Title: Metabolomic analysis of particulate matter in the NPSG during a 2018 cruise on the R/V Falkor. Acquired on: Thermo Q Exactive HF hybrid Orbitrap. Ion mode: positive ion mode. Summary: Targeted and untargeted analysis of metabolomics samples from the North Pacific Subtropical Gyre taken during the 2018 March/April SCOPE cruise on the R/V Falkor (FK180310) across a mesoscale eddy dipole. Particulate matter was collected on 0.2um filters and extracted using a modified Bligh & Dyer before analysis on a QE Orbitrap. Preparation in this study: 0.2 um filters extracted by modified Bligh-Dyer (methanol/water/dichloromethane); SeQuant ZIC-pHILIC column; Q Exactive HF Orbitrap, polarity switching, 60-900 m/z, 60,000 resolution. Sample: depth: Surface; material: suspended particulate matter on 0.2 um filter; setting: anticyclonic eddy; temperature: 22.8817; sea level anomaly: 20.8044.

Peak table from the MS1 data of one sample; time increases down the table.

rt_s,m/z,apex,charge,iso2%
341,348.202,2.9e5,-,-
341,87.094,1.7e5,-,-
341,269.175,1.2e5,-,-
341,273.170,1.1e5,-,-
341,215.164,1.0e5,-,-
341,193.155,1.0e5,-,-
341,253.180,9.5e4,-,-
341,284.149,9.1e4,-,-
341,466.301,8.8e4,-,-
341,354.212,8.5e4,-,-
341,268.154,8.4e4,-,-
341,466.265,7.6e4,-,-
341,192.138,7.2e4,-,-
341,290.086,6.6e4,-,-
341,234.077,6.5e4,-,-
341,142.123,6.4e4,-,-
342,394.244,2.1e5,-,-
342,285.170,1.6e5,-,-
342,267.159,1.5e5,-,-
342,408.223,1.5e5,-,-
342,299.148,1.3e5,-,-
342,118.419,1.3e5,-,-
342,117.756,1.3e5,-,-
342,424.254,1.2e5,-,-
342,185.154,9.3e4,-,-
342,411.989,8.3e4,-,-
342,117.992,6.9e4,-,-
342,420.223,6.4e4,-,-
342,259.117,6.4e4,-,-
342,184.105,6.3e4,-,-
343,247.166,8.6e4,-,-
343,175.112,8.4e4,-,-
343,327.142,6.6e4,-,-
343,294.952,5.8e4,-,-
343,492.280,5.6e4,-,-
344,335.189,9.2e4,-,-
344,388.269,7.6e4,-,-
344,243.207,7.1e4,-,-
344,418.280,6.7e4,-,-
345,392.228,2.8e5,-,-
